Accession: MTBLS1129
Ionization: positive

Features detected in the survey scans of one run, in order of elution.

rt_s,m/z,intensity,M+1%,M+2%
151,120.081,7.9e3,-,-
151,280.096,6.9e3,-,-
151,167.013,1.6e4,-,-
151,585.373,7.4e3,-,-
151,176.554,4.6e3,-,-
151,352.705,4.6e3,-,-
152,279.092,7.0e3,-,-
152,528.769,7.0e3,-,-
152,402.162,5.5e3,-,-
152,167.549,4.7e3,-,-
152,402.413,4.3e3,-,-
152,552.947,3.9e3,-,-
152,530.552,3.3e3,-,-
152,392.677,2.4e4,35,-
152,392.930,1.8e4,-,-
152,504.881,7.1e3,87,-
152,517.912,6.6e3,-,-
152,535.881,6.5e3,-,-
152,488.283,3.4e3,-,-
152,776.357,3.2e3,77,-
152,490.545,3.1e3,-,-
152,784.845,3.1e3,-,-
152,396.872,2.2e4,61,-
152,737.843,1.3e4,76,-
152,295.128,6.6e3,-,-
152,594.804,5.1e3,76,-
152,361.195,5.0e3,-,-
152,435.194,4.0e3,43,-
152,351.886,3.6e3,-,-
152,437.755,3.2e3,-,-
153,588.523,1.4e4,79,-
153,784.352,7.5e3,87,-
153,598.264,5.9e3,-,-
153,784.706,5.7e3,-,-
153,366.212,4.5e3,-,-
153,598.514,3.9e3,-,-
153,785.360,3.7e3,-,-
153,409.522,3.3e3,-,-
153,405.223,3.2e3,79,-
153,588.776,1.5e4,44,-
153,130.159,1.2e4,9,-
153,507.286,5.2e3,61,-
153,560.251,4.7e3,90,-
153,218.974,4.4e3,-,-
153,820.904,3.9e3,89,-
153,656.825,3.4e3,41,-
153,384.237,4.4e3,-,-
153,301.695,4.1e3,-,-
153,416.226,3.2e3,-,-
154,365.154,6.5e3,-,-
154,392.182,5.6e3,-,-
154,455.753,3.7e3,-,-
154,231.907,4.7e3,-,-
154,424.901,4.7e3,-,-
154,347.215,4.3e3,70,-
154,463.910,1.3e4,70,-
154,272.933,7.0e3,-,-
154,415.559,4.0e3,62,-
154,372.220,3.4e3,-,-
155,358.206,5.1e3,-,-
155,695.360,4.1e3,-,-
155,559.355,7.5e3,-,-
155,424.909,6.2e3,72,-
155,434.252,3.8e3,-,-
155,522.279,3.6e3,-,-
155,579.793,3.3e3,56,-
156,471.597,8.0e3,83,-
156,246.170,6.9e3,-,-
156,471.759,6.1e3,-,-
156,583.283,4.8e3,-,-
156,539.271,3.9e3,-,-
156,345.199,3.7e3,-,-
156,554.285,1.1e4,-,-
156,591.768,4.6e3,60,-
156,416.892,3.3e3,-,-
156,296.390,3.2e3,-,-
156,394.854,1.2e4,62,-
156,710.504,1.0e4,-,-
156,993.705,8.0e3,-,-
156,494.276,7.9e3,32,-
156,621.704,7.5e3,-,-
156,715.355,6.1e3,-,-
156,993.299,5.6e3,-,-
156,430.251,5.2e3,40,-
156,834.244,4.9e3,111,-
156,715.642,4.0e3,-,-
156,494.527,3.7e3,-,-
156,621.820,3.5e3,-,-
156,994.108,3.4e3,-,-
156,456.235,3.3e3,-,-
156,834.914,3.2e3,-,-
156,710.366,2.2e4,-,-
156,828.421,2.1e4,-,-
156,448.188,2.1e4,63,-
156,621.319,1.4e4,-,-
156,621.450,1.3e4,-,-
156,709.653,1.3e4,44,-
156,621.195,1.0e4,-,-
156,621.571,9.5e3,-,-
156,827.751,8.8e3,65,-
156,834.415,8.6e3,-,-
156,993.504,8.4e3,-,-
156,993.900,5.5e3,-,-
156,715.498,5.5e3,-,-
156,621.072,4.0e3,-,-
156,452.728,3.7e3,71,-
156,357.178,3.3e3,-,-
157,671.782,6.5e3,67,-
157,239.969,5.8e3,-,-
157,460.839,5.3e3,62,-
157,433.734,4.9e3,-,-
157,543.258,3.8e3,-,-
157,399.522,3.6e3,-,-
157,715.206,3.6e3,-,-
157,466.250,1.1e4,-,-
157,403.893,5.6e3,65,-
157,605.835,4.5e3,-,-
157,442.590,1.4e4,-,-
157,357.503,9.8e3,50,-
157,498.535,6.7e3,-,-
157,618.789,6.2e3,69,-
157,336.245,5.4e3,45,-
157,434.234,5.3e3,-,-
157,538.288,4.3e3,-,-
157,323.820,4.1e3,58,-
157,590.259,3.4e3,-,-
157,501.298,3.2e3,-,-
158,498.781,7.4e3,-,-
158,430.262,7.0e3,-,-
158,498.527,6.5e3,-,-
158,259.038,6.0e3,-,-
158,383.896,5.4e3,62,-
158,535.749,4.8e3,51,-
158,443.256,4.3e3,-,-
158,224.501,4.1e3,-,-
158,587.588,8.3e3,-,-
158,118.064,7.1e3,-,-
158,470.273,6.0e3,-,-
158,105.033,5.5e3,-,-
158,587.332,5.4e3,99,-
158,664.366,5.0e3,118,-
158,470.071,5.0e3,-,-
158,450.590,3.8e3,82,-
158,575.335,3.6e3,62,-
158,666.394,5.1e3,-,-
158,363.461,4.7e3,-,-
158,246.170,3.7e3,-,-
158,277.049,3.6e3,-,-
159,333.701,7.7e3,-,-
159,725.398,7.2e3,80,-
159,363.206,6.9e3,-,-
159,483.935,6.7e3,84,-
159,520.323,4.6e3,-,-
159,177.138,3.6e3,-,-
159,762.051,7.8e3,119,-
159,494.772,7.5e3,-,-
159,359.192,5.1e3,-,-
159,190.089,4.1e3,-,-
159,581.530,3.8e3,-,-
159,495.287,3.7e3,-,-
159,350.111,3.2e3,-,-
159,391.947,1.2e4,42,-
159,392.200,9.2e3,-,-
159,522.598,5.0e3,-,-
159,630.955,4.9e3,91,-
159,432.224,4.7e3,-,-
159,581.285,3.7e3,83,-
159,389.515,3.1e3,-,-
159,606.316,3.1e3,70,-
160,371.227,2.2e4,18,-
160,325.206,1.6e4,57,-
160,487.303,1.1e4,-,-
160,473.718,8.6e3,-,-
160,473.471,6.9e3,78,-
160,458.256,5.8e3,43,-
160,359.494,9.7e3,60,-
160,386.872,5.5e3,-,-
160,538.737,5.2e3,-,-
160,257.975,4.8e3,24,-
160,398.731,4.8e3,55,-
160,362.241,4.7e3,-,-
160,493.784,4.5e3,-,-
160,593.907,4.0e3,-,-
160,594.107,3.6e3,-,-
160,272.936,6.5e3,-,-
160,667.094,3.4e3,-,-
161,533.290,8.8e3,-,-
161,397.479,5.7e3,-,-
161,496.518,3.6e3,-,-
161,530.307,3.2e3,-,-
161,565.643,3.1e3,94,-
161,529.309,5.0e3,-,-
161,445.846,4.6e3,-,-
161,336.196,4.2e3,-,-
161,590.274,3.7e3,40,-
161,496.266,3.6e3,51,-
161,498.288,3.4e3,-,-
161,405.829,3.4e3,74,-
161,325.148,1.6e4,26,-
161,272.186,1.3e4,-,-
161,325.398,1.0e4,-,-
161,417.450,9.6e3,54,-
161,417.701,9.0e3,-,-
161,556.264,7.2e3,75,-
161,649.282,7.1e3,69,-
161,814.918,4.9e3,85,-
161,672.348,3.3e3,85,-
161,537.952,3.1e3,124,-
161,498.033,3.1e3,-,-
161,215.125,1.0e4,-,-
161,538.275,4.3e3,86,-
161,336.191,3.6e3,-,-
161,680.546,3.3e3,-,-
162,575.301,1.3e4,78,-
162,738.376,6.0e3,67,-
162,554.535,4.0e3,-,-
162,617.362,3.7e3,42,-
162,563.272,3.6e3,-,-
162,563.522,3.1e3,-,-
162,541.284,1.3e4,65,-
162,553.783,1.2e4,80,-
162,330.202,5.8e3,-,-
162,349.535,4.3e3,63,-
162,345.187,3.9e3,-,-
162,777.885,3.4e3,69,-
162,207.125,3.1e3,-,-
162,147.091,1.3e4,11,-
162,437.867,1.2e4,70,-
162,328.650,5.8e3,-,-
162,653.299,5.7e3,73,-
162,328.901,4.4e3,-,-
162,346.196,3.4e3,-,-
163,583.705,4.3e3,-,-
163,486.590,3.9e3,-,-
163,668.849,3.1e3,52,-
163,430.264,8.5e3,46,-
163,471.757,7.3e3,-,-
163,377.180,6.7e3,68,-
163,551.631,5.8e3,96,-
163,628.333,5.4e3,99,-
163,118.122,5.4e3,-,-
163,457.786,4.1e3,-,-
163,472.008,3.7e3,-,-
163,439.986,3.6e3,-,-
163,565.264,3.4e3,56,-
163,583.905,3.4e3,-,-
164,273.955,5.8e3,-,-
164,586.311,5.0e3,90,-
164,440.239,3.4e3,-,-
164,320.724,3.1e3,-,-
164,218.151,5.8e3,-,-
164,505.931,5.7e3,102,-
164,417.229,5.6e3,-,-
164,578.802,5.5e3,77,-
164,257.979,5.1e3,-,-
164,395.712,4.1e3,53,-
164,425.188,3.7e3,-,-
164,534.886,3.7e3,-,-
164,450.281,3.1e3,-,-
164,426.963,9.0e3,-,-
164,833.939,5.8e3,99,-
164,231.907,5.3e3,-,-
164,491.930,4.8e3,93,-
165,427.214,7.8e3,-,-
165,447.564,7.5e3,76,-
165,568.944,7.0e3,96,-
165,478.239,4.8e3,-,-
165,540.806,4.6e3,-,-
165,478.488,4.1e3,-,-
165,415.768,4.0e3,-,-
165,400.585,3.8e3,-,-
165,540.555,3.7e3,92,-
165,592.311,7.5e3,95,-
165,538.529,6.3e3,69,-
165,400.775,6.1e3,-,-
165,453.976,3.6e3,-,-
165,415.253,1.4e4,-,-
165,300.199,1.3e4,32,-
165,538.784,6.7e3,-,-
165,449.562,4.1e3,-,-
165,453.205,3.8e3,-,-
165,401.271,3.2e3,-,-
166,514.802,1.7e4,56,-
166,441.267,6.4e3,-,-
166,566.832,5.4e3,67,-
166,356.187,4.5e3,56,-
166,263.138,4.0e3,-,-
166,465.249,3.5e3,57,-
166,525.867,1.4e4,-,-
166,255.942,1.1e4,-,-
166,525.664,1.0e4,-,-
166,657.088,9.4e3,-,-
166,403.251,5.0e3,-,-
166,360.237,4.6e3,-,-
166,596.648,3.6e3,97,-
166,343.127,1.0e4,-,-
166,526.065,1.0e4,-,-
166,272.936,7.5e3,-,-
166,536.789,5.7e3,-,-
166,507.936,4.5e3,75,-
166,139.987,4.3e3,-,-
167,544.624,1.2e4,72,-
167,502.263,1.1e4,87,-
167,416.202,3.7e3,-,-
167,519.308,3.2e3,-,-
167,547.579,3.2e3,96,-
167,663.884,2.0e4,70,-
167,455.574,1.1e4,69,-
167,456.239,4.8e3,-,-
167,443.927,4.6e3,-,-
167,682.855,4.1e3,73,-
167,720.354,3.9e3,125,-
167,341.936,3.1e3,-,-
167,542.286,7.7e3,48,-
167,423.185,5.4e3,59,-
168,615.297,1.3e4,65,-
168,589.785,5.9e3,89,-
168,420.762,3.6e3,54,-
168,567.796,3.4e3,-,-
168,570.302,3.3e3,-,-
168,447.600,1.1e4,73,-
168,250.605,9.6e3,-,-
168,501.288,8.2e3,46,-
168,590.034,7.5e3,36,-
168,575.315,4.1e3,59,-
168,786.371,3.4e3,-,-
168,422.732,7.1e3,-,-
168,443.936,7.1e3,42,-
168,670.893,5.0e3,60,-
168,139.985,4.0e3,-,-
169,618.291,8.8e3,-,-
169,529.967,6.7e3,-,-
169,530.252,6.3e3,-,-
169,530.109,6.2e3,-,-
169,741.543,5.1e3,-,-
169,617.954,4.6e3,-,-
169,424.716,4.3e3,54,-
169,338.883,3.9e3,-,-
169,507.819,3.2e3,-,-
169,529.815,3.2e3,-,-
169,742.143,3.1e3,-,-
169,618.117,9.2e3,79,-
169,741.742,6.3e3,-,-
169,741.945,3.9e3,-,-
169,530.392,3.6e3,-,-
169,273.095,3.5e3,-,-
169,236.070,3.4e3,-,-
169,439.167,1.7e4,20,39
169,526.790,7.6e3,49,-
169,686.348,5.4e3,-,-
169,469.936,4.2e3,80,-
170,165.046,6.4e3,-,-
170,686.005,5.1e3,-,-
170,236.999,5.0e3,-,-
170,521.779,4.7e3,-,-
170,358.496,3.2e3,-,-
170,576.621,1.3e4,93,-
170,459.278,6.8e3,-,-
170,493.285,5.2e3,-,-
170,529.334,3.5e3,-,-
170,534.279,7.6e3,91,-
170,619.311,4.3e3,61,-
170,538.331,4.0e3,-,-
170,528.269,4.0e3,-,-
170,690.361,3.7e3,68,-
170,536.788,3.7e3,-,-
170,497.235,3.1e3,-,-
171,585.811,1.9e4,78,-
171,471.939,6.5e3,90,-
171,257.975,4.7e3,23,-
171,424.722,4.5e3,52,-
171,376.562,1.6e4,59,-
171,441.271,1.0e4,62,-
171,513.612,9.2e3,88,-
171,625.817,3.7e3,91,-
171,564.340,9.2e3,67,-
171,575.334,8.7e3,60,-
171,718.158,4.8e3,-,-
171,508.728,4.1e3,26,-
171,717.994,3.2e3,-,-
172,255.945,1.2e4,-,-
172,623.815,6.2e3,83,-
172,493.914,3.7e3,-,-
172,565.601,5.9e3,82,-
172,510.941,5.3e3,87,-
172,565.331,3.1e3,-,-
172,452.251,1.2e4,52,-
172,393.954,1.0e4,-,-
172,402.688,8.6e3,-,-
172,474.909,6.4e3,84,-
172,469.749,6.1e3,-,-
172,536.581,6.0e3,101,-
172,469.502,5.5e3,-,-
172,403.195,4.2e3,-,-
173,360.187,1.3e4,51,-
173,623.062,1.2e4,40,-
173,622.809,8.9e3,98,-
173,402.939,8.0e3,-,-
173,539.776,7.2e3,72,-
173,785.387,6.1e3,95,-
